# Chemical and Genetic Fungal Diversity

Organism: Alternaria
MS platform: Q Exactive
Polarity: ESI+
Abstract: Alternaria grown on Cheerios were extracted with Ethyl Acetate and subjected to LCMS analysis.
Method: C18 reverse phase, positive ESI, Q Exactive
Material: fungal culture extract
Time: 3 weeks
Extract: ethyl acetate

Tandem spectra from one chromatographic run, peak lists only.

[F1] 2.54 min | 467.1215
56.9656 (8) | 84.0807 (4) | 161.0118 (3) | 177.0545 (6) | 183.0327 (5) | 199.0280 (3) | 201.0432 (7) | 209.0115 (14) | 227.0224 (100) | 228.0256 (5) | 239.0221 (4) | 245.0330 (34) | 250.0383 (8) | 251.0223 (4) | 265.0382 (5) | 283.0485 (16) | 435.0959 (8) | 467.1197 (18)

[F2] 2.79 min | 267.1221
72.0807 (16) | 81.0698 (22) | 95.0491 (14) | 95.0855 (19) | 120.0809 (15) | 121.0281 (14) | 126.0913 (16) | 134.0963 (15) | 136.0618 (25) | 139.0389 (23) | 139.0749 (14) | 162.0907 (14) | 163.0750 (13) | 179.0703 (15) | 205.0856 (14) | 208.0958 (20) | 220.0962 (21) | 267.1227 (100)

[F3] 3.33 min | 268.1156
139.0389 (6) | 154.0473 (59) | 177.0546 (2) | 205.0978 (2) | 209.1170 (11) | 218.0810 (2) | 250.1432 (2) | 251.1271 (3) | 268.1155 (100)

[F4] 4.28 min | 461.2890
67.0543 (23) | 85.0647 (84) | 95.0490 (26) | 113.0596 (80) | 123.0803 (45) | 124.0837 (16) | 265.1583 (45) | 283.1689 (45) | 295.2050 (50) | 313.2158 (27) | 316.1536 (29) | 349.2155 (16) | 385.2366 (28) | 389.2466 (21) | 407.2573 (71) | 425.2680 (60) | 443.2784 (94) | 461.2957 (100)

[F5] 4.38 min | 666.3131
70.0652 (4) | 210.1487 (5) | 247.0378 (3) | 288.1003 (22) | 296.1052 (3) | 314.1156 (7) | 342.1105 (75) | 343.1132 (9) | 360.1211 (9) | 383.1370 (9) | 397.1158 (5) | 410.1312 (7) | 439.1752 (3) | 481.2128 (3) | 492.2151 (7) | 562.2302 (3) | 648.3051 (4) | 666.3143 (100)

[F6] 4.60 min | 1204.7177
340.1534 (4) | 550.2903 (10) | 578.2847 (3) | 664.3572 (100) | 665.3605 (17)

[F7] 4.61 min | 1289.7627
340.1533 (4) | 550.2901 (10) | 578.2847 (3) | 664.3569 (100) | 665.3600 (13)

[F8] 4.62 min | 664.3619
224.1642 (1) | 231.0648 (2) | 298.1433 (1) | 340.1537 (11) | 341.1558 (1) | 358.1641 (6) | 381.1773 (1) | 394.2003 (1) | 422.1938 (1) | 453.2375 (2) | 461.2431 (2) | 478.2691 (4) | 506.2623 (3) | 550.2908 (13) | 551.2933 (2) | 560.2723 (1) | 578.2853 (4) | 664.3596 (100)

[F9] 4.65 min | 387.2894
67.0543 (36) | 81.0698 (77) | 93.0698 (64) | 95.0854 (99) | 105.0697 (37) | 107.0854 (68) | 109.1011 (75) | 119.0854 (50) | 121.1010 (76) | 133.1011 (48) | 135.1167 (49) | 145.1011 (41) | 147.1167 (53) | 149.1323 (38) | 159.1165 (37) | 161.1322 (65) | 369.2778 (87) | 387.2923 (100)

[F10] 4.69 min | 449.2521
81.0698 (57) | 85.0647 (33) | 93.0698 (44) | 95.0854 (68) | 100.1119 (85) | 107.0854 (63) | 109.1010 (44) | 119.0854 (53) | 121.1010 (46) | 123.0803 (36) | 133.1010 (38) | 135.0802 (38) | 145.1009 (35) | 159.1167 (43) | 395.2204 (48) | 413.2316 (75) | 431.2398 (43) | 449.2468 (100)

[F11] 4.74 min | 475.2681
71.0491 (40) | 81.0699 (32) | 85.0647 (51) | 93.0698 (30) | 95.0490 (28) | 95.0854 (37) | 107.0854 (33) | 109.0647 (31) | 111.0802 (30) | 121.1010 (27) | 137.0961 (23) | 161.0959 (34) | 297.1479 (25) | 316.1535 (47) | 397.2375 (48) | 415.2498 (25) | 457.2513 (58) | 475.2641 (100)

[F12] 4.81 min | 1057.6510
100.1119 (5) | 212.1278 (3) | 251.1361 (5) | 252.1198 (6) | 365.2036 (61) | 366.2071 (5) | 376.2197 (11) | 430.3029 (15) | 474.2928 (97) | 475.2952 (13) | 492.3033 (25) | 493.3069 (3) | 503.2830 (61) | 504.2862 (7) | 577.3556 (100) | 578.3586 (14) | 588.3354 (8)

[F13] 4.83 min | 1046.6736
100.1119 (5) | 212.1279 (3) | 251.1361 (6) | 252.1201 (7) | 365.2037 (75) | 366.2069 (6) | 376.2198 (11) | 430.3031 (14) | 474.2929 (88) | 475.2960 (10) | 492.3034 (33) | 493.3070 (4) | 547.1341 (6) | 563.1644 (12) | 577.3557 (100) | 578.3586 (12)

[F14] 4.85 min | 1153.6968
275.1337 (3) | 560.3407 (3) | 588.3352 (100) | 589.3381 (16) | 599.3372 (44) | 600.3401 (7)

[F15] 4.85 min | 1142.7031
365.2036 (8) | 474.2927 (11) | 492.3035 (4) | 577.3557 (11) | 588.3349 (100) | 589.3379 (14)

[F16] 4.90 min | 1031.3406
190.9761 (4) | 208.0026 (9) | 232.9866 (15) | 273.0177 (6) | 293.0076 (11) | 300.0287 (6) | 333.0387 (8) | 360.0495 (16) | 420.0705 (46) | 460.1019 (10) | 547.1342 (100) | 548.1374 (8) | 588.1600 (4)

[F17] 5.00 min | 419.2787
81.0699 (68) | 93.0699 (68) | 95.0855 (93) | 107.0855 (56) | 109.1012 (46) | 119.0855 (41) | 121.1010 (58) | 123.0804 (30) | 133.1011 (42) | 145.1012 (32) | 147.1167 (30) | 151.1117 (32) | 159.1167 (33) | 161.1324 (30) | 365.2472 (39) | 383.2579 (99) | 401.2689 (100) | 419.2836 (53)

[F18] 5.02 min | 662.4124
243.1105 (1) | 249.1573 (1) | 307.1621 (1) | 319.1984 (3) | 338.2044 (8) | 339.2070 (1) | 360.2252 (1) | 432.2467 (1) | 451.2891 (1) | 534.3250 (1) | 535.2652 (1) | 548.3416 (16) | 549.3466 (2) | 558.3276 (1) | 576.3363 (2) | 630.3454 (3) | 644.3620 (1) | 662.4112 (100)

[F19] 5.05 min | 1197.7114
588.3355 (6) | 600.3353 (6) | 602.3508 (75) | 603.3541 (13) | 618.3443 (100) | 619.3472 (17)

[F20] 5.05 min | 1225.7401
602.3505 (100) | 603.3536 (20) | 646.3761 (31) | 647.3790 (6)

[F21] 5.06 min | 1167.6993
574.3561 (3) | 588.3351 (100) | 589.3381 (14) | 602.3502 (100) | 603.3533 (15)

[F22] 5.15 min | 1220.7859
157.0969 (12) | 175.1075 (8) | 194.1173 (47) | 212.1278 (9) | 255.1699 (4) | 271.1648 (6) | 283.1648 (6) | 340.2223 (6) | 368.2545 (12) | 453.3062 (45) | 454.3092 (5) | 481.3010 (26) | 539.3431 (7) | 552.3757 (15) | 580.3691 (61) | 581.3722 (9) | 624.3947 (100) | 625.3975 (16)

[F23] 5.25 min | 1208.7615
601.4042 (3) | 602.3506 (100) | 603.3539 (14) | 629.3971 (77) | 630.4006 (12)

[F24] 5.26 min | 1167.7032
588.3355 (95) | 589.3386 (11) | 602.3505 (100) | 603.3537 (13)

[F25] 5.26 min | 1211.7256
602.3506 (64) | 603.3537 (12) | 604.3627 (4) | 614.3499 (7) | 632.3600 (100) | 633.3630 (15)

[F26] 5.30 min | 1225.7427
574.3564 (3) | 602.3508 (100) | 603.3541 (17) | 616.3659 (3) | 646.3760 (21) | 647.3789 (4)

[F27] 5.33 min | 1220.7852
86.0963 (10) | 194.1174 (33) | 212.1279 (9) | 283.1649 (6) | 325.2113 (5) | 368.2536 (16) | 396.2485 (7) | 439.2907 (34) | 451.2906 (6) | 467.2855 (20) | 469.3012 (5) | 479.2855 (6) | 497.2963 (4) | 552.3752 (27) | 580.3693 (100) | 581.3725 (17) | 606.3852 (8) | 624.3948 (21)

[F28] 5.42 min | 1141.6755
114.0548 (4) | 142.0262 (14) | 157.0969 (9) | 175.1075 (5) | 194.1173 (33) | 199.1438 (3) | 212.1278 (6) | 271.1648 (4) | 340.2223 (5) | 368.2534 (7) | 453.3061 (47) | 454.3092 (4) | 481.2997 (38) | 566.3898 (27) | 594.3846 (100) | 595.3875 (10)

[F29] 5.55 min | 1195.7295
602.3511 (100) | 603.3543 (13) | 616.3657 (81) | 617.3687 (11)

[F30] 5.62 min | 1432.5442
208.0025 (11) | 229.0280 (5) | 342.0386 (6) | 344.0548 (12) | 356.0908 (33) | 357.0960 (5) | 358.0894 (5) | 384.0858 (4) | 444.1065 (26) | 445.1099 (5) | 446.1054 (4) | 460.1014 (15) | 485.1334 (4) | 504.1277 (16) | 520.1226 (7) | 747.2370 (100) | 748.2391 (37) | 749.2351 (16)

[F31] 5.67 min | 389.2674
81.0698 (36) | 93.0698 (19) | 95.0854 (38) | 107.0854 (34) | 109.1011 (26) | 119.0854 (20) | 121.1010 (26) | 123.1167 (24) | 135.1167 (28) | 145.1010 (20) | 147.1166 (22) | 159.1166 (18) | 161.1324 (19) | 325.2520 (100) | 343.2625 (34) | 370.2816 (25) | 371.2527 (19) | 389.2647 (52)

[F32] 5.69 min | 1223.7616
616.3658 (100) | 617.3688 (14) | 630.3809 (61) | 631.3841 (9)

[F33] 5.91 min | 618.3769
100.1120 (2) | 182.1175 (2) | 197.0895 (1) | 204.0995 (1) | 240.1737 (1) | 289.1881 (1) | 315.6886 (3) | 324.1886 (2) | 324.6933 (1) | 335.1939 (1) | 348.2272 (1) | 361.2306 (1) | 430.2219 (1) | 437.2729 (1) | 447.2569 (1) | 589.3748 (1) | 590.3868 (2) | 618.3811 (100)

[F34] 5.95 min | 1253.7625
616.3664 (4) | 630.3820 (16) | 631.3851 (11) | 644.3978 (53) | 645.4007 (63) | 646.3524 (100) | 647.3576 (16)

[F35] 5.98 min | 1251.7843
630.3815 (68) | 631.3846 (10) | 644.3969 (100) | 645.3998 (16)

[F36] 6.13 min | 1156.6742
81.0698 (5) | 95.0854 (5) | 184.0731 (12) | 306.2786 (5) | 337.2729 (100) | 338.2763 (10) | 478.2919 (6)

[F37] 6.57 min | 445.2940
69.0699 (47) | 81.0698 (64) | 93.0698 (46) | 95.0854 (75) | 107.0854 (65) | 109.1011 (51) | 121.1010 (65) | 135.1167 (45) | 161.1322 (55) | 214.1072 (51) | 284.1722 (45) | 285.1845 (79) | 349.2519 (66) | 367.2625 (97) | 385.2732 (69) | 409.2707 (46) | 427.2813 (73) | 445.2994 (100)

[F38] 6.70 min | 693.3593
104.1069 (3) | 184.0732 (13) | 217.0467 (3) | 249.0730 (35) | 467.2760 (100) | 468.2795 (15) | 661.3332 (5) | 693.3574 (49)

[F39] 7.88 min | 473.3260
67.0543 (19) | 69.0699 (19) | 81.0698 (30) | 95.0854 (31) | 107.0854 (21) | 109.1011 (26) | 121.1011 (22) | 147.1168 (22) | 149.1324 (20) | 157.1009 (27) | 161.1323 (31) | 195.0992 (28) | 253.1948 (100) | 271.2054 (96) | 313.2159 (45) | 395.2937 (48) | 455.3135 (41) | 473.3223 (99)

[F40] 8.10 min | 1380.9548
100.1119 (26) | 200.1643 (16) | 210.1485 (100) | 211.1518 (5) | 228.1590 (45) | 328.2110 (17) | 428.2632 (3) | 455.3106 (7) | 555.3623 (12) | 682.4609 (49) | 683.4642 (8)

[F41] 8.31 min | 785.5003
86.0963 (10) | 124.9997 (4) | 184.0732 (100) | 185.0768 (4) | 785.4991 (66)

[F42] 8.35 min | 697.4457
100.1120 (18) | 101.1153 (1) | 200.1643 (5) | 210.1486 (20) | 211.1520 (4) | 214.1798 (2) | 224.1642 (10) | 225.1675 (2) | 228.1592 (9) | 229.1625 (1) | 242.1747 (4) | 283.2634 (1) | 306.2786 (2) | 328.2112 (1) | 342.2267 (3) | 415.1925 (1) | 569.3770 (1) | 697.4477 (100)

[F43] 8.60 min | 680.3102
95.0841 (9) | 147.1167 (9) | 288.0525 (9) | 309.2785 (14) | 364.0711 (12) | 367.2081 (14) | 412.1563 (33) | 421.1409 (14) | 438.1438 (21) | 440.1879 (12) | 442.2038 (10) | 447.1179 (10) | 465.1313 (100) | 466.1344 (12) | 609.2606 (86) | 610.2640 (18) | 637.2924 (25) | 680.3120 (37)

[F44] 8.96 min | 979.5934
203.0523 (2) | 259.0783 (2) | 306.2785 (5) | 347.0941 (2) | 365.1045 (5) | 421.1304 (3) | 537.3026 (36) | 538.3061 (6) | 699.3535 (46) | 700.3567 (9) | 817.5408 (6) | 818.5442 (2) | 979.5933 (100)

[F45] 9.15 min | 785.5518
86.0963 (11) | 95.0854 (4) | 124.9997 (5) | 135.1167 (4) | 184.0732 (100) | 185.0768 (13) | 186.0776 (5) | 349.2521 (4) | 367.2625 (12) | 385.2732 (30) | 386.2766 (5)

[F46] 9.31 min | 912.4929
410.1403 (22) | 412.1564 (88) | 412.2810 (13) | 430.1673 (30) | 440.1880 (14) | 465.1315 (15) | 483.2065 (15) | 484.2138 (100) | 485.2189 (19) | 501.2169 (41) | 502.2242 (68) | 525.2403 (26) | 697.3123 (19) | 769.3843 (17) | 841.4418 (62) | 842.4454 (21) | 869.4740 (21) | 912.4924 (68)

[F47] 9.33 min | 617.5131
67.0543 (36) | 69.0699 (26) | 81.0698 (53) | 83.0854 (24) | 93.0698 (21) | 95.0854 (53) | 97.1011 (18) | 107.0854 (19) | 109.1011 (30) | 121.1011 (25) | 123.1167 (16) | 133.1011 (13) | 135.1167 (18) | 149.1324 (13) | 339.2494 (28) | 339.2888 (13) | 599.5029 (16) | 617.5062 (100)

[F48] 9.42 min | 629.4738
67.0543 (2) | 81.0698 (2) | 95.0854 (3) | 351.2500 (59) | 352.2533 (7) | 629.4744 (100)

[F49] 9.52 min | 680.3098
109.1034 (16) | 239.0909 (20) | 336.0758 (10) | 364.0708 (12) | 383.2419 (13) | 412.1564 (34) | 421.1409 (15) | 438.1441 (22) | 440.1877 (14) | 442.2035 (10) | 453.1833 (10) | 465.1312 (100) | 466.1340 (13) | 491.3729 (13) | 609.2602 (84) | 610.2635 (19) | 637.2926 (25) | 680.3029 (38)

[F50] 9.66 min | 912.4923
410.1402 (24) | 412.1562 (93) | 412.2803 (13) | 430.1667 (30) | 440.1882 (15) | 465.1311 (16) | 483.2061 (15) | 484.2134 (100) | 485.2186 (18) | 501.2164 (37) | 502.2239 (70) | 525.2403 (30) | 697.3119 (17) | 769.3844 (16) | 841.4413 (51) | 842.4446 (18) | 869.4735 (19) | 912.4912 (60)

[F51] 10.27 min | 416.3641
150.0674 (29) | 151.0751 (100) | 152.0825 (11) | 164.0830 (5) | 177.0908 (4) | 191.1065 (30) | 200.0915 (5) | 398.2682 (4) | 416.3641 (63)

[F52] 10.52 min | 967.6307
67.0531 (2) | 81.0684 (2) | 85.0269 (2) | 91.0374 (3) | 95.0839 (2) | 97.0267 (2) | 127.0369 (2) | 347.0941 (5) | 365.1041 (2) | 405.1358 (7) | 523.3233 (10) | 671.4845 (2) | 683.3588 (5) | 685.3743 (36) | 686.3748 (7) | 687.3753 (2) | 805.5792 (5) | 967.6226 (100)

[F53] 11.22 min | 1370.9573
327.0777 (3) | 383.1400 (12) | 384.1430 (3) | 439.2026 (38) | 440.2059 (12) | 495.2652 (100) | 496.2686 (35) | 497.2702 (4) | 551.3281 (62) | 552.3313 (26) | 553.3343 (5) | 607.3901 (49) | 608.3937 (22) | 609.3957 (5) | 663.4522 (71) | 664.4556 (35) | 665.4592 (8) | 708.5074 (8)

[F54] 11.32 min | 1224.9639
282.2787 (6) | 306.2785 (100) | 307.2840 (9) | 324.2889 (33) | 325.2921 (3) | 327.0765 (4) | 383.1399 (12) | 439.2023 (30) | 440.2062 (4) | 495.2649 (64) | 496.2685 (10) | 551.3278 (30) | 552.3311 (5) | 607.3900 (21) | 608.3928 (4) | 663.4521 (16) | 664.4554 (3)

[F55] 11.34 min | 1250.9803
306.2784 (100) | 307.2836 (9) | 308.2940 (23) | 324.2888 (34) | 326.3044 (9) | 327.0766 (4) | 383.1398 (15) | 439.2021 (35) | 440.2057 (4) | 495.2648 (63) | 496.2684 (9) | 551.3276 (30) | 552.3311 (5) | 588.5334 (4) | 607.3896 (27) | 608.3930 (5) | 663.4517 (20) | 664.4554 (5)

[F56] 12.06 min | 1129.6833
85.0273 (1) | 91.0388 (1) | 97.0272 (2) | 347.0940 (5) | 365.1048 (2) | 509.1466 (6) | 523.3233 (4) | 525.1415 (1) | 527.1567 (2) | 567.1879 (5) | 685.3744 (3) | 805.5765 (2) | 845.4101 (3) | 846.4143 (2) | 847.4261 (28) | 848.4288 (6) | 849.4382 (2) | 1129.6831 (100)

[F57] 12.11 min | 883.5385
184.0729 (8) | 400.2055 (13) | 418.2161 (13) | 433.1924 (6) | 454.2527 (22) | 472.2630 (82) | 473.2669 (14) | 522.2308 (6) | 526.3107 (7) | 579.2987 (25) | 593.3145 (11) | 649.3379 (6) | 651.3574 (6) | 739.4238 (22) | 740.4270 (7) | 811.4810 (60) | 812.4855 (19) | 883.5383 (100)

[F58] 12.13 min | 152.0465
69.9934 (25) | 70.9911 (6) | 78.9988 (46) | 79.9965 (12) | 88.0042 (28) | 89.0020 (6) | 91.0085 (32) | 98.9610 (6) | 111.0199 (100) | 112.0175 (25) | 115.9637 (57) | 117.9591 (14) | 138.9797 (8) | 139.9878 (3)

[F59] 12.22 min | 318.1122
236.0573 (4) | 244.8596 (16) | 253.0381 (8) | 254.0689 (12) | 254.8439 (15) | 271.0473 (7) | 271.8580 (5) | 272.0803 (100) | 272.8546 (35) | 273.0831 (6) | 276.0524 (4) | 277.0872 (7) | 277.8592 (6) | 290.0909 (28) | 295.0961 (34) | 295.8696 (10) | 313.1063 (3) | 318.1122 (10)

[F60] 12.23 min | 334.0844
158.9737 (13) | 176.9843 (5) | 252.0307 (8) | 269.0105 (6) | 270.0419 (80) | 271.0444 (5) | 287.0559 (4) | 288.0525 (85) | 289.0553 (6) | 293.0578 (100) | 294.0609 (8) | 311.0684 (23) | 334.0844 (38)

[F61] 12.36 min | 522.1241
255.0665 (4) | 331.1347 (8) | 333.1500 (27) | 334.1523 (4) | 335.1660 (100) | 336.1693 (13) | 351.1600 (4) | 353.1722 (3) | 375.7548 (5) | 376.1927 (15) | 453.7293 (8) | 481.0965 (11) | 499.1070 (12) | 522.1227 (8)

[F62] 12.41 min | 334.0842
158.9737 (11) | 176.9842 (4) | 252.0306 (7) | 269.0103 (6) | 270.0419 (68) | 271.0441 (5) | 288.0525 (72) | 289.0554 (5) | 293.0578 (100) | 294.0612 (9) | 311.0684 (25) | 334.0843 (19)

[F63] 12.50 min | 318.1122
197.8904 (7) | 198.8543 (5) | 215.9009 (7) | 235.8699 (5) | 244.8594 (23) | 253.8804 (22) | 254.0686 (13) | 254.8438 (23) | 272.0802 (100) | 272.8545 (60) | 273.0415 (5) | 273.0838 (5) | 276.8971 (24) | 278.0496 (7) | 290.0908 (31) | 294.9098 (6) | 295.0954 (18) | 295.8705 (8)
